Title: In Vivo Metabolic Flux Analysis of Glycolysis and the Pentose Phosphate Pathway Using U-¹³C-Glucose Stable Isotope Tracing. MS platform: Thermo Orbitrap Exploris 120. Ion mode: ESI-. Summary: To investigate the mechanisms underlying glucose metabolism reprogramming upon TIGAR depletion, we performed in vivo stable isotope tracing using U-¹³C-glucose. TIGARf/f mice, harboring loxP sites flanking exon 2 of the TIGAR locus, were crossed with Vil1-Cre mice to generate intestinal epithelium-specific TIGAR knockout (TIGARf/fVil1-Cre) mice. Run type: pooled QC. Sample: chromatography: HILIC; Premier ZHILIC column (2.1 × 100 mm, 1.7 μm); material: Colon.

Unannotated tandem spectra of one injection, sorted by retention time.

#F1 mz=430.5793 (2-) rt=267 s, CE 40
strong (>30%): 203.0868 202.0788 201.0714
medium (5-30%): 78.9589
weak (<5%): 729.3501 627.2925 606.7795 509.3336 321.2631 284.2064 134.0483 109.2041 96.9698 68.6341

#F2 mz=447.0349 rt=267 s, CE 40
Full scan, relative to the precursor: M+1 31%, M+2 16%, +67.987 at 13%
strong (>30%): 203.0870 202.0788 201.0716
medium (5-30%): 201.0261
weak (<5%): 77.9042 71.9074 59.0139

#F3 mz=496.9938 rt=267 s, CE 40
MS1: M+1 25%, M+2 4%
strong (>30%): 203.0869 202.0788 201.0716
medium (5-30%): 59.0141
weak (<5%): 358.9942 256.2001 202.0542 196.0234 190.9616 55.0862

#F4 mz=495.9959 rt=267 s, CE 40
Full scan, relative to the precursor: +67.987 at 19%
strong (>30%): 203.0869 202.0788 201.0712
weak (<5%): 488.2672 437.3743 345.7300 201.0273

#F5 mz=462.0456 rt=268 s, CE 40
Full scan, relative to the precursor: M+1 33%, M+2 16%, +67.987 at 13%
strong (>30%): 203.0869 202.0788 201.0719
weak (<5%): 428.7338 410.9085 378.3935 255.1399 216.0377 201.0258 146.9432 79.0463

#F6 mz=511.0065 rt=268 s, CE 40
strong (>30%): 203.0868 202.0788 201.0713
weak (<5%): 202.0292 115.9739

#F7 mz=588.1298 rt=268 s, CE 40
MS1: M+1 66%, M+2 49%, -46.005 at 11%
strong (>30%): 203.0870 202.0788 201.0717
medium (5-30%): 201.0265
weak (<5%): 390.0677 266.9006 169.1375 167.8126

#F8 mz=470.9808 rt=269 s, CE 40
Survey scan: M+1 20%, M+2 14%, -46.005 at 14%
strong (>30%): 203.0865 202.0788 201.0714
weak (<5%): 63.9166

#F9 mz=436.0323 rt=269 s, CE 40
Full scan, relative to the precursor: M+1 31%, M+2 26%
strong (>30%): 203.0871 202.0788 201.0715
weak (<5%): 284.9711 86.9124 67.9012 53.9262

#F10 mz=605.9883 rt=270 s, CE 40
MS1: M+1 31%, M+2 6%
strong (>30%): 203.0869 202.0788 201.0711
medium (5-30%): 429.9568 198.9445 171.9578
weak (<5%): 602.7261 454.8711 303.2412 249.9535 187.9522 142.8233 70.0762 51.0235

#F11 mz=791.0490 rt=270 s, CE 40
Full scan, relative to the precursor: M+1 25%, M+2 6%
strong (>30%): 615.0122 203.0865 202.0788 201.0713 175.0251
medium (5-30%): 593.0287 293.0026 271.0084 115.0038
weak (<5%): 644.9328 202.1029 153.0038 135.0062 71.0139

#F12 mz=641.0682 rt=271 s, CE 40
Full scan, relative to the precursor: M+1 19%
strong (>30%): 203.0871 202.0788 201.0715 175.0247
medium (5-30%): 373.0402 115.0037 94.9972
weak (<5%): 173.0260 168.0240 99.0027 87.0094 71.0141 59.0139 52.0743

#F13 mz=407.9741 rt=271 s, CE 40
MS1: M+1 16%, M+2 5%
strong (>30%): 203.0867 202.0788 201.0713
medium (5-30%): 249.9540
weak (<5%): 395.7160 369.2437 347.9526 230.2821 164.0637

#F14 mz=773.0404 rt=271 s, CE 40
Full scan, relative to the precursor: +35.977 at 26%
strong (>30%): 203.0867 202.0788 201.0714
medium (5-30%): 627.9620
weak (<5%): 429.9590 412.4629 387.3618 299.3708 202.1032 149.9375

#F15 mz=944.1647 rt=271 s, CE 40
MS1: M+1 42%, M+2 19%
strong (>30%): 203.0870 202.0788 201.0719
medium (5-30%): 373.0394 175.0253 115.0040
weak (<5%): 625.0590 298.2050 203.0502 202.9781 127.0265 87.0090 77.9944

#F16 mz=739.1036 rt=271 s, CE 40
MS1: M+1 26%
strong (>30%): 203.0867 202.0788 201.0715
medium (5-30%): 593.0193 175.0252 115.0039
weak (<5%): 606.7838 395.0068 373.0417 205.8250 153.0043 87.0091 71.0140

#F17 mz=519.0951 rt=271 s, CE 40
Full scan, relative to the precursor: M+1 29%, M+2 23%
strong (>30%): 203.0872 202.0788 201.0714
medium (5-30%): 373.0282
weak (<5%): 500.5622 313.0065 280.7162 215.0045 126.0655 76.9121 76.0134

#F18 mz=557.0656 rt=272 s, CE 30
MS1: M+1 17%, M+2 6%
strong (>30%): 203.0870 202.0788 201.0719
weak (<5%): 130.7462 128.5349 74.1855 63.5324 62.4697

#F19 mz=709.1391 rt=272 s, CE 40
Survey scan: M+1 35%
strong (>30%): 203.0870 202.0788 201.0715
medium (5-30%): 279.0477 175.0252
weak (<5%): 563.0591 202.0539 178.9115 115.0036 71.0139

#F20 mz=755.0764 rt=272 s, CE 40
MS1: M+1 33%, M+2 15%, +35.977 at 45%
strong (>30%): 203.0868 202.0788 201.0712
weak (<5%): 395.0216 331.3146

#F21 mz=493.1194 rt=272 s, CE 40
strong (>30%): 313.9961 203.0869 202.0788 201.0719 186.9688
medium (5-30%): 348.0501 331.0233 313.0111 267.9927 239.9953 140.9639 128.0354
weak (<5%): 186.9895 184.9531

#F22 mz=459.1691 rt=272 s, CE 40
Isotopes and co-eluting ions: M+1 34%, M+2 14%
strong (>30%): 313.1007 279.0476 203.0870 202.0788 201.0716
medium (5-30%): 296.0750 278.0623 168.0149
weak (<5%): 297.0616 295.0889 235.0584 233.0431 202.1032 202.0540

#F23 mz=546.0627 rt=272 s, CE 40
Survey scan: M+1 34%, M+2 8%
strong (>30%): 203.0867 202.0788 201.0715
weak (<5%): 442.1919 378.0144 245.3094 202.1028 201.0263 184.1643 113.8952 73.0205

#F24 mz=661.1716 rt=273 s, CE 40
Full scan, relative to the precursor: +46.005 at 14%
strong (>30%): 203.0867 202.0788 201.0713
medium (5-30%): 348.0481 313.9965 186.9690
weak (<5%): 513.1475 429.2016 389.1797 331.0205 145.0625 67.0635

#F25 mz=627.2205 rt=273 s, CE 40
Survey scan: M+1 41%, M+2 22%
strong (>30%): 203.0869 202.0788 201.0712
medium (5-30%): 313.1000 279.0470
weak (<5%): 335.0849 279.0147 218.8399 168.0160 80.9896

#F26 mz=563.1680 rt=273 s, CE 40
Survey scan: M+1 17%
strong (>30%): 203.0868 202.0788 201.0711
medium (5-30%): 313.1107 145.0622
weak (<5%): 513.7304 451.1567 335.0825 261.8330 201.0235 198.8035 125.1529 109.8647

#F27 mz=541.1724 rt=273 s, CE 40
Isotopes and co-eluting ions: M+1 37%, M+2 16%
strong (>30%): 203.0871 202.0788 201.0717
medium (5-30%): 313.1022 279.0486
weak (<5%): 335.0823 203.1112 202.1037 202.0543 201.0268 168.0144 88.0880

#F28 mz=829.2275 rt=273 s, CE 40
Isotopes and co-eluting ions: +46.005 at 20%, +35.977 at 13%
strong (>30%): 203.0870 202.0788 201.0714
weak (<5%): 787.0513 627.4785 606.7446 362.3490 313.9937 203.1108 201.0282

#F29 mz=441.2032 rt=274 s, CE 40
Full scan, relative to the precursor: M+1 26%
strong (>30%): 441.2033 203.0867 202.0788 201.0716
medium (5-30%): 384.1377 254.1542
weak (<5%): 434.2197 294.1516 201.0262

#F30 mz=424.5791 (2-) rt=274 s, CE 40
strong (>30%): 203.0872 202.0788 201.0716 78.9591
medium (5-30%): 201.0244 134.0476
weak (<5%): 362.4966 152.6040 118.8556

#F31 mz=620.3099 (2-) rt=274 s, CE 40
strong (>30%): 203.0870 202.0788 201.0712
weak (<5%): 407.4020 402.5898 202.0583 201.0246 103.4769 88.7756 76.0018 65.1898

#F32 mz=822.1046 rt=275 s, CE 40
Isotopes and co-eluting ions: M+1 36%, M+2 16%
strong (>30%): 203.0869 202.0788 201.0718
medium (5-30%): 505.9943 463.9783 78.9592
weak (<5%): 532.8160 390.3288 211.7647 202.0565 201.0508 166.0947 96.9698 87.0499

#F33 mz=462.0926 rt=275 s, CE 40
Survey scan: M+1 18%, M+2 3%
strong (>30%): 203.0868 202.0788 201.0716
medium (5-30%): 462.0909 201.0276 96.9604
weak (<5%): 68.0360

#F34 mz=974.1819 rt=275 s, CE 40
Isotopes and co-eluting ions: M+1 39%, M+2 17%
strong (>30%): 203.0869 202.0788 201.0716
medium (5-30%): 134.0479
weak (<5%): 449.8484 201.0266 199.0818 103.1416 90.1154

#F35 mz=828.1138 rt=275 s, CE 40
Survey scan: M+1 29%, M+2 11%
strong (>30%): 203.0871 202.0788 201.0720
medium (5-30%): 511.9980 134.0473
weak (<5%): 201.0255 78.9593

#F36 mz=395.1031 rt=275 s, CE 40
strong (>30%): 203.0868 202.0788 201.0720
medium (5-30%): 145.0621
weak (<5%): 257.9818 201.0233 87.1177

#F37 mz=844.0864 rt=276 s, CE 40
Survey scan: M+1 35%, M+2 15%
strong (>30%): 203.0868 202.0788 201.0713
medium (5-30%): 201.0263 134.0475
weak (<5%): 639.8784 452.2361 339.3823 215.1746 83.9952

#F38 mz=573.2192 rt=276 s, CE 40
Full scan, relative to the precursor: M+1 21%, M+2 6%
strong (>30%): 242.0800 203.0869 202.0788 201.0717
medium (5-30%): 316.1180 168.0431 152.9962 78.9591 59.0139
weak (<5%): 263.7638 261.9650 238.8524 209.0453 55.0058

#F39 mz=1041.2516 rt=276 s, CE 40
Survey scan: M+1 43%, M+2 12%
strong (>30%): 203.0869 202.0788 201.0716
medium (5-30%): 96.9700 78.9593
weak (<5%): 784.1562 437.0905 265.2663 203.0516 202.0540 201.0259

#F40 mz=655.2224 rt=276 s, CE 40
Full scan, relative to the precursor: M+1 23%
strong (>30%): 203.0869 202.0788 201.0709 141.0168
medium (5-30%): 324.0715 279.0141 242.0813 203.1111 162.9657 78.9590 59.0139
weak (<5%): 450.0824 202.0294 201.0274

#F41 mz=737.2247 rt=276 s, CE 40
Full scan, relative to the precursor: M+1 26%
strong (>30%): 203.0870 202.0788 201.0713 141.0169
medium (5-30%): 59.0139
weak (<5%): 717.6779 572.0221 242.0812 201.0241 172.8832 152.9959 138.8925 85.8642 78.9590

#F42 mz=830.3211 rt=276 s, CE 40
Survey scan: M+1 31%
strong (>30%): 242.0799
medium (5-30%): 316.1166 203.0868 202.0788 168.0432 152.9958 78.9590 59.0139
weak (<5%): 201.0715 171.0062

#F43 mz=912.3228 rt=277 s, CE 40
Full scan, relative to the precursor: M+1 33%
strong (>30%): 203.0870 202.0788 141.0171 59.0139
medium (5-30%): 398.1187 324.0754 316.1178 242.0800 201.0715 168.0435 78.9592
weak (<5%): 279.0145 162.9655 152.9962

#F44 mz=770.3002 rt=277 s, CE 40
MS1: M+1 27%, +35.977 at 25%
strong (>30%): 203.0869 202.0788 201.0719 185.0222 171.0065 78.9591
medium (5-30%): 428.1108 201.0267 152.9964 110.9854
weak (<5%): 472.9477 242.0802 64.9597

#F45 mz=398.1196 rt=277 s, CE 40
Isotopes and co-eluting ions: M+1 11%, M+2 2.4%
strong (>30%): 203.0868 202.0788 201.0715 141.0170 59.0139
medium (5-30%): 324.0700 78.9593
weak (<5%): 242.0804 162.9653 88.9013 78.9541

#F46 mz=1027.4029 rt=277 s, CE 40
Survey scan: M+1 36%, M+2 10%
strong (>30%): 203.0867 202.0788 201.0716 185.0222 171.0064 78.9591
medium (5-30%): 442.1240 428.1095 242.0815 110.9854
weak (<5%): 644.9587 445.8376 152.9959 96.9695

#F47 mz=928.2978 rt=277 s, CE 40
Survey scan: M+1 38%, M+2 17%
strong (>30%): 242.0800 203.0869 202.0788 201.0713 59.0138
medium (5-30%): 316.1169 168.0428 156.9908 78.9594
weak (<5%): 202.1031 193.2235 152.9969

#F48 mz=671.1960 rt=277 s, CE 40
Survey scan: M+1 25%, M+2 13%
strong (>30%): 203.0869 202.0788 201.0717
medium (5-30%): 316.1174 242.0799 156.9916 78.9592 59.0137
weak (<5%): 511.7605 372.8997 253.9687 201.0264 168.0438 152.9962

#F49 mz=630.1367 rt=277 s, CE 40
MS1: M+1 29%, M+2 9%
strong (>30%): 203.0869 202.0788 201.0710
medium (5-30%): 313.9626 269.9356 122.9858 78.9591
weak (<5%): 225.9458 202.0543 200.7840 152.9965 81.9547

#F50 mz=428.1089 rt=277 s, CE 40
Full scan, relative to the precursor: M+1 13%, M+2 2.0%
strong (>30%): 203.0870 202.0788 171.0065 78.9591
medium (5-30%): 201.0709 96.9699

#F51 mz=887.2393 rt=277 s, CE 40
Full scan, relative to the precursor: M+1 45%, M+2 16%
strong (>30%): 203.0871 202.0788 201.0718
medium (5-30%): 313.9622 269.9348 242.0806 225.9450 152.9959 78.9592
weak (<5%): 553.7772 485.0268 202.1033 202.0540 168.0446

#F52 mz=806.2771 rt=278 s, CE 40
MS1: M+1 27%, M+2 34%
strong (>30%): 242.0800 203.0869 202.0788 201.0713
medium (5-30%): 292.0725 168.0432 78.9593
weak (<5%): 593.2634 449.8239 279.8150 213.1545 202.1030 190.0719

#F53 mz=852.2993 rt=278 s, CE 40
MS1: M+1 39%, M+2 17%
strong (>30%): 203.0867 202.0788 201.0714
medium (5-30%): 171.0067 78.9591
weak (<5%): 479.4780 450.0915 324.0726 279.0136 272.9448 242.0801 203.0503 173.9850

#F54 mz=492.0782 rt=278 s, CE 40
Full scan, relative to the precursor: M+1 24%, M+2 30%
strong (>30%): 203.0867 202.0788 201.0711
medium (5-30%): 234.9745 59.0138
weak (<5%): 185.2286 152.9965 139.9337 130.0455 81.9949 59.9279 55.0223

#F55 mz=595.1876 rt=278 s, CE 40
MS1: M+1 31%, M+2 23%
strong (>30%): 203.0874 202.0788 201.0712
medium (5-30%): 234.9870 78.9591
weak (<5%): 324.0714 178.0382 59.0138 54.0367

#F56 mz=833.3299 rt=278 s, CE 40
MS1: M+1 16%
strong (>30%): 203.0870 202.0788 201.0712
medium (5-30%): 244.0843 243.0853 242.0796 171.0071 152.9953 78.9593 61.9885 59.0140
weak (<5%): 201.0262 185.0231 168.0432

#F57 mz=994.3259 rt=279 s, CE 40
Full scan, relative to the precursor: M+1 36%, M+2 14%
strong (>30%): 203.0869 202.0788 201.0716
medium (5-30%): 141.0171 59.0140
weak (<5%): 716.8497 456.3305 374.9267 242.0793 201.0267 96.8941

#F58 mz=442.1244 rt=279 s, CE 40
strong (>30%): 203.0870 202.0788 201.0716
medium (5-30%): 185.0225 110.9858
weak (<5%): 202.1036 202.0537 202.0273 201.0253 120.9365 115.0516 78.9594

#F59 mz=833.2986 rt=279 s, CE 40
strong (>30%): 203.0867 202.0788 201.0713
medium (5-30%): 242.0805 171.0069 78.9592
weak (<5%): 627.0825 244.0854 243.0849 202.0278 176.1240 168.0443 61.9884 59.0140

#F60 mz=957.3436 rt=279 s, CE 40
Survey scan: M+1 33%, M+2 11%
strong (>30%): 203.0869 202.0788 201.0715 104.0355
medium (5-30%): 186.0389 185.0219
weak (<5%): 829.3491 419.9562 346.8210 240.0582 203.0526 202.0547 201.0274 74.0249
